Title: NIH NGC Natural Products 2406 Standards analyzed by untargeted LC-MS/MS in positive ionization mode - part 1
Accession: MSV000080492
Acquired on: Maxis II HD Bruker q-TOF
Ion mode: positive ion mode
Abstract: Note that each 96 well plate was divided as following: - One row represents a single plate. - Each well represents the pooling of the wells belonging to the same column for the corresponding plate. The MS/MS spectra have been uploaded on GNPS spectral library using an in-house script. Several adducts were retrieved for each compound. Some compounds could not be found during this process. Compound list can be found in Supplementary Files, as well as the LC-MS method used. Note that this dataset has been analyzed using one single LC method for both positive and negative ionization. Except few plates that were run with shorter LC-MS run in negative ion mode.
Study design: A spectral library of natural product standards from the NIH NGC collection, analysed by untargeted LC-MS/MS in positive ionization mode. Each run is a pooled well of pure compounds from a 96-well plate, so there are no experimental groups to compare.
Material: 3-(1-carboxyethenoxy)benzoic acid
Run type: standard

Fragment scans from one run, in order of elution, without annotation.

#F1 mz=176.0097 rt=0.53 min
LOW ABUNDANCE, 0-5%:
78.0139
LESS ABUNDANT, 5-20%:
71.9200 76.9987 86.9996 95.9963 120.0021 125.0127 146.0073
ABUNDANT, 20-100%:
86.0036 95.0094 104.0135 116.0063

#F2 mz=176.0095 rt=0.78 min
LOW ABUNDANCE, 0-5%:
114.0691 116.9952
LESS ABUNDANT, 5-20%:
76.9997 86.9941 96.0006 99.0055 106.9995 108.0129 109.9874 118.0029 118.9292 136.9601
ABUNDANT, 20-100%:
86.0048 95.0090 104.0131 116.0047

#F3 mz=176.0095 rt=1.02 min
LOW ABUNDANCE, 0-5%:
77.9933 81.9995 91.0565 100.9846 102.0176 106.9992 109.0222 137.0057 138.9734
LESS ABUNDANT, 5-20%:
77.0010 94.9860 97.9959 104.0128 120.0016 125.0109 146.0062
ABUNDANT, 20-100%:
86.0040 95.0085 95.9988 116.0059

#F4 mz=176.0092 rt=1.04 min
LOW ABUNDANCE, 0-5%:
77.9950 90.0828
LESS ABUNDANT, 5-20%:
77.0032 86.9947 102.0275 105.0066 108.9956 116.0051 116.9929 146.0065
ABUNDANT, 20-100%:
86.0019 95.0095 104.0159

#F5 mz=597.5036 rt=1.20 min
LESS ABUNDANT, 5-20%:
154.9852 204.9988 254.9793 264.9342 424.4746 442.4366 442.4808 451.4832 451.6685 454.9612 458.8229 498.9967 509.3866 519.4821 519.9927 528.9981 529.4992 539.9979 545.9454
ABUNDANT, 20-100%:
136.9752 507.9957 528.4940

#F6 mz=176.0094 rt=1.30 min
LOW ABUNDANCE, 0-5%:
76.9999 79.0222 80.9804 87.9287 95.0728 117.9993
LESS ABUNDANT, 5-20%:
88.0018 94.8693 95.0851 107.9865 116.9996 137.0070 146.0079
ABUNDANT, 20-100%:
86.0025 86.9933 95.0088 95.9941 104.0136 116.0060 125.0091

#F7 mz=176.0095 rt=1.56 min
LOW ABUNDANCE, 0-5%:
73.0866 77.9996 79.0213 85.9702 86.9936 90.0011 105.0112 107.0015 125.0054 129.0082 138.9716
LESS ABUNDANT, 5-20%:
76.9992 96.0009 102.9530 107.0347 107.9911 118.0001 146.0060
ABUNDANT, 20-100%:
86.0038 95.0084 104.0142 116.0055

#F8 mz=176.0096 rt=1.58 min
LOW ABUNDANCE, 0-5%:
69.9784 77.0003 91.9773 96.9980 99.0058 100.9824 109.9861 117.0049 135.9507
LESS ABUNDANT, 5-20%:
86.9981 94.9881 95.9964 104.8920 125.0174 146.0054
ABUNDANT, 20-100%:
86.0040 95.0091 104.0142 116.0066

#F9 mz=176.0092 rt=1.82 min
LOW ABUNDANCE, 0-5%:
77.9863 81.9974 87.0894 95.9845 98.0027 98.9862 110.9725 118.0010 130.0217 136.9984 161.0449
LESS ABUNDANT, 5-20%:
86.9946 96.0024 97.0017 106.9997 125.0097 146.0067
ABUNDANT, 20-100%:
86.0044 95.0099 104.0144 116.0064

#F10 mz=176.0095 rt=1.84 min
LOW ABUNDANCE, 0-5%:
72.9918 76.9981 86.9960 94.9502 95.1180 100.9715 114.8411 125.0135 137.9317 152.9851 158.1207
LESS ABUNDANT, 5-20%:
95.9990 106.9993 146.0076
ABUNDANT, 20-100%:
86.0033 95.0096 104.0124 116.0064

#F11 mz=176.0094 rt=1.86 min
LOW ABUNDANCE, 0-5%:
69.9822 77.9986 86.0469 86.0884 87.9979 88.0577 90.9807 96.0093 106.0351 107.0003 108.9949 113.0201 120.9618 137.0058
LESS ABUNDANT, 5-20%:
76.9994 86.9918 104.0130 125.0102 146.0079
ABUNDANT, 20-100%:
86.0032 95.0091 116.0058

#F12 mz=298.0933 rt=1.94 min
LOW ABUNDANCE, 0-5%:
106.0633 161.0002
LESS ABUNDANT, 5-20%:
77.0386 80.0480 98.9709 103.0546 132.0496 142.9882 163.0735 173.0592 192.0750 197.9694 221.0143 263.0591
ABUNDANT, 20-100%:
105.0411 131.0491 145.0670 191.0717

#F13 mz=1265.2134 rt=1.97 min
LOW ABUNDANCE, 0-5%:
316.0764 321.0485 634.1074
LESS ABUNDANT, 5-20%:
154.0228 320.0496 633.1090
ABUNDANT, 20-100%:
153.0182 315.0719 319.0457

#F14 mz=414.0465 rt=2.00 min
LESS ABUNDANT, 5-20%:
107.0134 123.0101 135.0639 154.0217 185.9635 198.9947 208.9754 215.9846 217.0488 219.0693 226.9909 241.0045 263.0082 267.0260 300.1239 345.0378 371.0400 393.0034 412.0430
ABUNDANT, 20-100%:
153.0182 319.0487 411.0240

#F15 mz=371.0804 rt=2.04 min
LOW ABUNDANCE, 0-5%:
145.0280 147.0126 181.0507 247.0626 248.0691 275.0553
LESS ABUNDANT, 5-20%:
79.0218 133.0284 161.0219
ABUNDANT, 20-100%:
189.0186 207.0302

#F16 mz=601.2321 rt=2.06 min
LOW ABUNDANCE, 0-5%:
79.0208 129.0702 141.0691 153.0182 157.0660 159.0831 167.0667 169.0637 175.0750 190.0974 191.1043 237.1098 249.1139
LESS ABUNDANT, 5-20%:
137.0585 174.0669 201.0915 220.1070
ABUNDANT, 20-100%:
189.0914 219.1014

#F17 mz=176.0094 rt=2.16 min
LOW ABUNDANCE, 0-5%:
95.0483 97.9953 110.9996 113.0176 119.9963 146.0080 155.9388
LESS ABUNDANT, 5-20%:
77.0005 85.9275 86.9935 96.0004 105.0059 108.9956 109.0239 109.9856 116.9995 125.0104 134.0181
ABUNDANT, 20-100%:
86.0035 95.0088 104.0138 116.0051

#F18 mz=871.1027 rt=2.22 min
LOW ABUNDANCE, 0-5%:
191.0353 221.0114 247.9948 266.0035 301.0239 360.0171 429.0468 473.0348
LESS ABUNDANT, 5-20%:
176.9859 194.9972 213.0092 231.0186 246.9925 284.0166 456.0334
ABUNDANT, 20-100%:
265.0023 283.0129 455.0296

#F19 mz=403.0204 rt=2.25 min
LESS ABUNDANT, 5-20%:
148.9919 167.0023 177.9888 184.9922 203.0230 213.0104 221.0134 232.0222 239.0240 239.0556 246.9952 264.8759 326.0042 342.0983 343.0225 367.2645
ABUNDANT, 20-100%:
176.9864 194.9981 231.0207 265.0029 283.0123 325.0080

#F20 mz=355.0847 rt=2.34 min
LOW ABUNDANCE, 0-5%:
121.0255 147.0424 157.0710 159.0899 162.0627 213.0562 217.0037 220.0364 275.7249
LESS ABUNDANT, 5-20%:
79.0233 133.0312 145.0305 159.0439 161.0226 173.0477 175.0399 207.0293 231.0643 241.0430
ABUNDANT, 20-100%:
189.0185 217.0505 277.0703

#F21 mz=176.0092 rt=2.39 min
LOW ABUNDANCE, 0-5%:
72.9899 74.8924 76.9938 79.0213 87.9672 92.0968 93.0097 96.0049 97.9945 102.9552 117.9928 133.0544
LESS ABUNDANT, 5-20%:
77.9899 86.0034 86.9948 107.0015 125.0079 146.0066
ABUNDANT, 20-100%:
95.0090 104.0147 116.0059

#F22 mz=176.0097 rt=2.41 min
LOW ABUNDANCE, 0-5%:
76.9904 78.9858 78.9985 79.0219 85.8970 89.9998 91.9675 97.0018 97.9955 107.9925 109.9887 116.9937 119.9179 146.0083
LESS ABUNDANT, 5-20%:
86.9941 95.9995 107.0031 125.0101
ABUNDANT, 20-100%:
86.0031 95.0096 104.0145 116.0065

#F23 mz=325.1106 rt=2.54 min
LOW ABUNDANCE, 0-5%:
119.0478 131.0888 142.0788 144.0576 145.0268 161.0594 169.0773 170.0733 181.0472 185.0646 190.0565 204.9369 214.0343 223.9947
LESS ABUNDANT, 5-20%:
147.0441 176.0474 186.9274 213.0600 248.1011
ABUNDANT, 20-100%:
175.0414 229.0849 247.0987

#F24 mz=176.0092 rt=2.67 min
LOW ABUNDANCE, 0-5%:
69.9895 72.9430 72.9922 77.0116 86.0908 89.0818 97.9966 99.0058 106.9993 109.9830 115.9774 118.0018
LESS ABUNDANT, 5-20%:
86.9938 95.9998 102.9513 105.0118 125.0103 146.0070
ABUNDANT, 20-100%:
86.0042 95.0098 104.0135 116.0059

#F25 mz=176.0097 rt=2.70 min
LOW ABUNDANCE, 0-5%:
116.9971 118.9378
LESS ABUNDANT, 5-20%:
76.9560 77.9753 77.9906 87.9954 95.9997 97.0030 102.9549 106.9998 108.9958 125.0112 137.0046 146.0027
ABUNDANT, 20-100%:
76.9998 86.0052 86.9943 95.0086 104.0147 116.0054

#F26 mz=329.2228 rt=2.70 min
LOW ABUNDANCE, 0-5%:
105.0685 116.0501 141.0657 144.0779 145.0675 156.0697 168.0782 171.0753 184.1003 185.1099 186.0953 241.1769 255.1502 269.2029
LESS ABUNDANT, 5-20%:
130.0647 158.0824 199.0817 214.1457 273.1592
ABUNDANT, 20-100%:
157.0751 213.1396 329.2239

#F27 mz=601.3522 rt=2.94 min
LESS ABUNDANT, 5-20%:
91.0549 107.0795 123.0403 131.0840 135.0816 145.0685 147.0782 163.0726 191.0515 226.0809 257.1570 265.1618 266.1618 271.1040 273.1120 273.1636 277.1750 321.0776 461.2820 560.1923
ABUNDANT, 20-100%:
107.0491 133.0637

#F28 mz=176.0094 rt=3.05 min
LOW ABUNDANCE, 0-5%:
74.9857 76.9989 87.9987 95.9970 97.0008 108.0109 117.0040 137.0037 137.9295 138.9779
LESS ABUNDANT, 5-20%:
87.0056 94.9845 95.0319 96.0134 109.9882 125.0151 134.0178 146.0084
ABUNDANT, 20-100%:
86.0043 95.0102 104.0150 116.0068

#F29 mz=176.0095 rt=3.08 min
LOW ABUNDANCE, 0-5%:
74.9740 95.0807 98.0025 109.9871 120.9635 137.0011 146.1372
LESS ABUNDANT, 5-20%:
76.9997 77.9888 81.9125 86.9943 87.9938 96.0043 107.0011 117.0039 146.0053
ABUNDANT, 20-100%:
86.0025 95.0090 104.0141 116.0070 125.0118

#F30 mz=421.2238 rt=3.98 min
LESS ABUNDANT, 5-20%:
177.0237 219.0699 221.0884 273.1051 306.1455 330.1761 390.1965 404.2057
ABUNDANT, 20-100%:
195.0302 231.0670 233.0784 245.0802 275.1284 287.1272 288.1377 305.1403 329.1739 347.1844 371.1867 389.1928 403.2162 421.2266
